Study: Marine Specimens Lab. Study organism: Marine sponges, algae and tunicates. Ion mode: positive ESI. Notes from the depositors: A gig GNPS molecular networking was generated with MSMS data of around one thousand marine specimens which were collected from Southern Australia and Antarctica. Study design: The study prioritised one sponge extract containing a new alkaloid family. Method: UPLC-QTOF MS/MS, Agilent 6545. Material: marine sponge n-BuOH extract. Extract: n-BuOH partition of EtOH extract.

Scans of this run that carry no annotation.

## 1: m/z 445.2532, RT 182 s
strong (>30%): 118.998 317.157
medium (5-30%): 106.997 122.991 124.970 315.139 316.140 318.158 329.156 359.163

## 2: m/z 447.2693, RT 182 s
strong (>30%): 118.997 317.155
medium (5-30%): 55.013 122.991 149.040 246.103 247.103 259.111 318.157 319.168

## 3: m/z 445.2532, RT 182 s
strong (>30%): 118.995 315.138 317.155
medium (5-30%): 67.009 106.996 112.939 122.990 316.143 318.163 359.165

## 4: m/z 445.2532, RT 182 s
strong (>30%): 315.190 317.205
medium (5-30%): 119.046 123.039 125.019 147.083 257.145 316.189 318.202 329.209

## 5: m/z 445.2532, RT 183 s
strong (>30%): 123.041 315.192 317.208
medium (5-30%): 125.018 145.097 227.120 257.147 259.167 316.191 318.207

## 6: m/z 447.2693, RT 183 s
strong (>30%): 123.042 317.208
medium (5-30%): 81.068 93.034 125.019 162.093 217.156 218.160 318.210 319.216

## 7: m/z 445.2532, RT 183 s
strong (>30%): 123.043 315.190 317.206
medium (5-30%): 95.082 125.021 147.075 217.154 259.161 316.197 318.214

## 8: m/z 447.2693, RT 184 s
strong (>30%): 317.210
medium (5-30%): 93.031 123.038 125.020 131.080 217.155 218.157 259.169 318.217 359.220

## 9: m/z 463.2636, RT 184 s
strong (>30%): 123.043 333.203
medium (5-30%): 72.042 81.030 95.083 108.016 135.076 139.040 150.065 245.144

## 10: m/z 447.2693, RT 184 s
strong (>30%): 317.155
medium (5-30%): 92.983 122.992 148.038 217.104 291.142 318.159 359.168
weak (<5%): 149.004 273.124

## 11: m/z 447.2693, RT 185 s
strong (>30%): 317.157 318.158
medium (5-30%): 92.983 122.989 217.101 359.166 360.165
weak (<5%): 175.052 245.085 296.141

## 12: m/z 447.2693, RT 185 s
strong (>30%): 317.208
medium (5-30%): 123.039 147.075 217.157 318.211 359.218
weak (<5%): 94.037 134.071 218.157 319.223

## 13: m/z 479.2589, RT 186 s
strong (>30%): 60.038 104.059 122.992 124.969 173.040 217.101 229.101 272.115 315.145
medium (5-30%): 184.022

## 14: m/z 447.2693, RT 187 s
strong (>30%): 317.157
medium (5-30%): 92.982 122.995 124.974 132.004 318.163
weak (<5%): 137.003 145.050 204.086 274.137

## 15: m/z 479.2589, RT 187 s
strong (>30%): 55.015 59.019 86.052 104.059 122.990 124.972 173.035 315.133
medium (5-30%): 145.008 159.019

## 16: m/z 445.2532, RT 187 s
strong (>30%): 317.159
medium (5-30%): 118.996 122.992 124.971 217.103 259.119 315.141 316.149 318.162
weak (<5%): 161.041

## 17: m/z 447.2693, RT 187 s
strong (>30%): 122.992 124.970 317.154 318.155
medium (5-30%): 69.025 92.982 119.037 151.023 189.074 217.103

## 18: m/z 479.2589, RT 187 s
strong (>30%): 104.057 122.990 315.138
medium (5-30%): 55.013 79.010 86.050 147.027 179.011 216.093 272.126

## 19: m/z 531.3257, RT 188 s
strong (>30%): 157.050 163.023 181.025 373.176 374.184
medium (5-30%): 109.051 113.042 125.049 135.027 473.238

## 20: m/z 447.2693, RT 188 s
strong (>30%): 122.992 124.971 317.157 319.171 359.166
medium (5-30%): 231.074 232.084 318.156 360.166 405.184

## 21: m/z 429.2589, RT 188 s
strong (>30%): 122.991 299.143
medium (5-30%): 124.972 144.003 145.007 241.102 300.138 300.153 301.153 341.156

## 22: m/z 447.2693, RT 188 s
strong (>30%): 122.990 124.969 231.080 317.154 318.158 319.171
medium (5-30%): 111.032 246.105 302.158 320.169

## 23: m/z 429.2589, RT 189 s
strong (>30%): 122.991 132.003 299.144 300.151
medium (5-30%): 124.968 145.009 199.050 228.094 241.100 301.174

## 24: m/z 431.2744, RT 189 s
strong (>30%): 122.991 124.972
medium (5-30%): 93.990 105.020 117.023 202.101 299.141 301.155 302.167 386.119

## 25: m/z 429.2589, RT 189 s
strong (>30%): 299.148 300.146
medium (5-30%): 122.989 124.972 132.001 143.999 145.009 227.090 228.093 241.103

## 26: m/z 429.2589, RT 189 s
strong (>30%): 122.992 299.144
medium (5-30%): 124.967 132.004 133.006 144.002 145.011 213.070 228.089 300.147

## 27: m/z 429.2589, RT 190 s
strong (>30%): 122.990 132.004 299.144
medium (5-30%): 123.992 145.011 146.015 213.067 228.096 241.101 300.143

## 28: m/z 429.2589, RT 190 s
strong (>30%): 132.001 228.088 299.144 300.147
medium (5-30%): 69.029 119.036 122.992 123.991 145.010 159.023

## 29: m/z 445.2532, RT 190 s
strong (>30%): 122.990 259.109 315.142 317.155 318.162
medium (5-30%): 81.022 124.967 217.097 229.100 245.100

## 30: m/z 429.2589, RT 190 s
strong (>30%): 122.990 199.050 228.096 299.145 300.149
medium (5-30%): 133.008 213.067 241.095 243.113 257.127

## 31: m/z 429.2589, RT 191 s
strong (>30%): 122.992 144.002 259.147 299.146
medium (5-30%): 81.023 123.993 174.042 194.029 200.061 300.142

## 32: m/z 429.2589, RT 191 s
strong (>30%): 122.991 299.143
medium (5-30%): 69.027 91.007 121.014 123.066 124.971 132.003 300.149 301.153

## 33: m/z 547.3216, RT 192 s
strong (>30%): 373.185 374.185
medium (5-30%): 81.027 119.994 149.002 150.982 185.038 197.023 390.187 437.247

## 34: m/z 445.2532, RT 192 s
strong (>30%): 122.992 317.156
medium (5-30%): 55.016 69.028 81.025 97.021 245.106 259.119 299.140 315.139

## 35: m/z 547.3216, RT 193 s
strong (>30%): 150.983 373.184 374.183
medium (5-30%): 60.040 104.062 122.996 175.059 197.025 329.159 330.162

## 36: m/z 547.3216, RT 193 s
strong (>30%): 150.984 373.183 374.185
medium (5-30%): 60.041 151.988 165.107 197.020 329.151 345.137 355.165

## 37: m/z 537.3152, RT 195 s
strong (>30%): 104.058
medium (5-30%): 72.986 86.053 93.023 132.052 133.055 145.051 184.018
weak (<5%): 105.061 137.014

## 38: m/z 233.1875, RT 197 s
strong (>30%): 55.014 56.995 67.010 69.028 91.007 95.038 96.042 105.022 107.040 119.034

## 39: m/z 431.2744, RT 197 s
strong (>30%): 122.992 124.969 161.076 301.159
medium (5-30%): 83.040 109.049 119.032 123.986 199.068 302.164

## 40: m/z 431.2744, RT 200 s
strong (>30%): 122.992 124.969 301.160 303.175
medium (5-30%): 71.041 92.984 109.050 112.060 121.051 195.060

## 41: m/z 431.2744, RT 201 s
strong (>30%): 122.993 124.972 301.160
medium (5-30%): 122.051 135.073 147.060 155.036 229.108 244.122 302.160

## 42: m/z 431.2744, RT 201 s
strong (>30%): 122.992 124.970 301.162 343.164
medium (5-30%): 78.974 136.063 144.041 302.168 303.166 313.198

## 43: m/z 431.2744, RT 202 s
strong (>30%): 122.991 124.971 301.160
medium (5-30%): 93.021 95.035 97.014 120.005 137.003 302.160 316.168

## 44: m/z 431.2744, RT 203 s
strong (>30%): 97.018 122.993 301.159
medium (5-30%): 81.026 95.971 109.014 123.027 123.994 124.971 302.164

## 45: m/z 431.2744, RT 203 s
strong (>30%): 109.017 122.990 124.972 301.161
medium (5-30%): 97.016 123.994 135.065 244.122 302.165 343.171

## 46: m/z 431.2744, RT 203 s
strong (>30%): 97.018 109.015 122.992 301.158
medium (5-30%): 69.029 82.026 98.023 123.995 124.969 302.167

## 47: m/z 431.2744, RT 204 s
strong (>30%): 97.016 109.014 122.992 124.970
medium (5-30%): 81.025 83.003 105.022 161.077 301.157 303.169

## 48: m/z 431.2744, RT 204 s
strong (>30%): 97.017 107.037 109.015 122.991 124.971 301.159
medium (5-30%): 81.024 95.042 121.975 123.994

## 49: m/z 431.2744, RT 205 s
strong (>30%): 122.990 124.969 301.161 302.169
medium (5-30%): 55.012 68.016 97.019 109.012 123.993 341.145

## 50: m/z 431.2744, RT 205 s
strong (>30%): 122.990 124.968
medium (5-30%): 56.992 69.024 121.035 123.989 124.991 178.959 197.078 311.145

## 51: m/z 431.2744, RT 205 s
strong (>30%): 122.991 124.970
medium (5-30%): 55.015 69.029 81.022 91.009 95.038 258.134 300.145 301.151

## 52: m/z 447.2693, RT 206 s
strong (>30%): 95.038 105.991 122.990 124.970
medium (5-30%): 79.979 93.991 120.979 243.116 271.151 300.143

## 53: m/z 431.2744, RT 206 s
strong (>30%): 122.990 124.968
medium (5-30%): 66.934 69.024 79.015 93.987 97.017 109.052 125.976 314.147

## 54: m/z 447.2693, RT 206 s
strong (>30%): 122.993 124.970 257.132 299.141
medium (5-30%): 78.969 92.983 93.990 188.057 271.145 318.157

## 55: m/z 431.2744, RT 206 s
strong (>30%): 122.992 124.970
medium (5-30%): 69.024 81.020 93.020 109.052 121.048 179.011 181.044 301.159

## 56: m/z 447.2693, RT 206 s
strong (>30%): 122.993 124.970 285.124
medium (5-30%): 65.963 81.024 133.004 146.012 221.066 263.067 317.161

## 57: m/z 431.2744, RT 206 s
strong (>30%): 81.024 119.033 122.994 124.970
medium (5-30%): 67.010 71.008 93.021 109.051 258.134 303.176

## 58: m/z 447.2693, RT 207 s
strong (>30%): 105.988 122.991 124.975 243.112 257.145 357.183
medium (5-30%): 79.977 175.018 198.078 299.137

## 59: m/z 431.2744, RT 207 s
strong (>30%): 122.991 124.970
medium (5-30%): 69.026 121.049 137.082 175.095 247.020 258.137 301.157 303.175

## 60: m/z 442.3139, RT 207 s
strong (>30%): 55.014 69.026 91.007 95.039 105.022 109.014 119.035 123.065 133.051 147.065

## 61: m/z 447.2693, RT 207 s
strong (>30%): 122.991 124.971
medium (5-30%): 67.011 92.984 126.074 148.034 227.089 242.105 285.118 357.184

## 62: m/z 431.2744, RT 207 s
strong (>30%): 122.991 124.969 303.172
medium (5-30%): 67.009 79.981 83.037 107.037 135.024 136.066 197.017

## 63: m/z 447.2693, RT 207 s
strong (>30%): 122.992 124.971
medium (5-30%): 56.994 84.027 105.990 122.012 229.098 230.108 271.145 357.182

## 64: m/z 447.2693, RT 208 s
strong (>30%): 122.990 124.970 319.100
medium (5-30%): 104.981 135.025 148.033 265.098 279.061 299.153 415.201

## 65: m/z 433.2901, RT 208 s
strong (>30%): 92.982 122.992 124.970 303.174
medium (5-30%): 81.023 96.970 107.037 123.995 148.033 304.176

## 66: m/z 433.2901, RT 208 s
strong (>30%): 122.991 124.974 303.174
medium (5-30%): 71.044 80.983 92.985 105.020 107.035 119.040 137.078

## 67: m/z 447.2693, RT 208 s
strong (>30%): 122.990
medium (5-30%): 79.979 81.027 91.004 105.992 108.976 109.050 124.969 145.050 230.108

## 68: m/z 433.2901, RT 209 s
strong (>30%): 122.992 124.970 303.175
medium (5-30%): 81.023 92.984 95.037 123.996 125.971 137.078 304.176

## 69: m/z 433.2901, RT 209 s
strong (>30%): 122.991 124.970 303.175
medium (5-30%): 81.022 92.983 95.039 124.001 137.081 163.095 304.182

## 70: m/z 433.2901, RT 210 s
strong (>30%): 122.992 124.970 303.175
medium (5-30%): 69.029 71.003 92.984 95.973 123.994 125.972 304.178

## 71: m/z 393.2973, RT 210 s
strong (>30%): 55.014 69.027 81.024 93.022 95.039 107.036 109.052 121.053 123.067 163.095

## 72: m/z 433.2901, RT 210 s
strong (>30%): 122.990 303.176
medium (5-30%): 79.978 81.023 92.986 123.993 124.970 304.178
weak (<5%): 124.062 125.974

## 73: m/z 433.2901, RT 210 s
strong (>30%): 122.993 124.970 303.179
medium (5-30%): 81.025 82.029 93.990 107.036 179.012 259.151 304.177

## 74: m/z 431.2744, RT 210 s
strong (>30%): 122.991 124.971 303.176
medium (5-30%): 92.983 93.992 95.038 123.994 137.079 301.159 304.182

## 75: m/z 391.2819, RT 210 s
strong (>30%): 55.015 69.027 81.024 93.023 95.038 105.021 107.037 119.035 121.052 149.080

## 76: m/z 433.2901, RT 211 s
strong (>30%): 122.993 303.178
medium (5-30%): 65.966 83.041 95.969 110.017 124.969 151.021 304.178 390.311

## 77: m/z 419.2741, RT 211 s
strong (>30%): 55.044 81.060 91.041 98.022 111.066 112.036 142.048 171.051 293.120 333.158

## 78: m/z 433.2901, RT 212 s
strong (>30%): 57.022 69.058 123.029 125.011 131.072 171.101 191.128 303.218 304.218
medium (5-30%): 182.093

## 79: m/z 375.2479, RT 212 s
strong (>30%): 55.044 57.062 71.040 81.062 88.100 111.068 128.026 132.075 136.065 209.113

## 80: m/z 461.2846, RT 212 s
strong (>30%): 317.197
medium (5-30%): 148.074 217.146 318.199
weak (<5%): 94.031 97.092 123.035 199.079 218.152 359.211

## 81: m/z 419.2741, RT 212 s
strong (>30%): 52.991 67.045 69.062 81.059 83.001 98.028 107.073 112.032 142.050 293.123

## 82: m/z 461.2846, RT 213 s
strong (>30%): 317.206
medium (5-30%): 80.017 123.036 147.075 204.107 217.152 273.174 318.209 319.216 359.216

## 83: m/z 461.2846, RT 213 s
strong (>30%): 317.156
medium (5-30%): 79.979 92.984 122.989 147.028 217.102 318.157 359.170
weak (<5%): 138.989 203.058

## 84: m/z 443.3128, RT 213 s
strong (>30%): 97.018 109.017
medium (5-30%): 79.009 81.025 95.038 98.020 107.040 123.031 131.036 159.063

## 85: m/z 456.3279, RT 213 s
strong (>30%): 69.025 89.010 95.038 97.019 109.053 111.033 119.036 121.049 139.023 163.096

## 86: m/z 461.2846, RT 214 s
strong (>30%): 317.203
medium (5-30%): 98.028 111.036 217.148 229.150 318.207 319.221 359.207
weak (<5%): 123.036 308.132

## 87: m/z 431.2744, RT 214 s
strong (>30%): 122.991 124.970 301.160
medium (5-30%): 65.968 92.984 93.990 109.053 122.024 125.973 303.171

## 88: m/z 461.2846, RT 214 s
strong (>30%): 122.990 317.154 319.173
medium (5-30%): 79.011 108.979 110.992 217.101 276.145 318.154 337.105

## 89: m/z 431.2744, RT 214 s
strong (>30%): 122.991 124.971
medium (5-30%): 78.970 81.026 85.024 123.996 149.050 159.062 301.159 303.175

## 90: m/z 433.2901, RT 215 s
strong (>30%): 122.992 124.970
medium (5-30%): 123.062 137.078 303.176 304.182
weak (<5%): 69.026 93.989 96.029 264.257

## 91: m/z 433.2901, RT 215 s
strong (>30%): 122.991 124.970
medium (5-30%): 57.027 69.027 95.038 109.049 123.068 123.993 303.178 371.164

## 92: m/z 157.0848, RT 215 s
strong (>30%): 53.000 91.007 105.021 128.011 141.015
medium (5-30%): 54.998 55.013 57.016 58.026 154.017

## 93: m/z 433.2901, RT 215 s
strong (>30%): 122.991 124.969
medium (5-30%): 80.984 92.987 94.991 95.038 123.961 123.996 209.023 303.173

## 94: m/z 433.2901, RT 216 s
strong (>30%): 122.992 124.972
medium (5-30%): 125.973 303.178
weak (<5%): 69.025 92.983 95.041 97.051 147.032 304.181

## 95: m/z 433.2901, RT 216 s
strong (>30%): 122.989 124.970
medium (5-30%): 55.013 93.989 123.991 160.075 303.173
weak (<5%): 83.036 109.049 178.978

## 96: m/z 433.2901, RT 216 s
strong (>30%): 122.991 124.971
medium (5-30%): 95.039 106.998 116.963 123.991 125.971 196.003 303.174 387.862

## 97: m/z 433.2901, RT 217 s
strong (>30%): 122.992 124.971
medium (5-30%): 94.031 95.036 97.019 123.992 137.083 179.008 303.177 305.174

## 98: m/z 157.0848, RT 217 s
strong (>30%): 55.014 59.026 83.003 91.004 155.024
medium (5-30%): 50.984 56.991 58.024 59.010 152.011

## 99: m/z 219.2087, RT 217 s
strong (>30%): 55.016 57.028 67.012 69.028 79.009 81.023 91.006 93.022 105.025
medium (5-30%): 107.035

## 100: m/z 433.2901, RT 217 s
strong (>30%): 123.041 125.022
medium (5-30%): 68.047 80.056 83.084 99.042 109.069 113.096 127.050 303.226
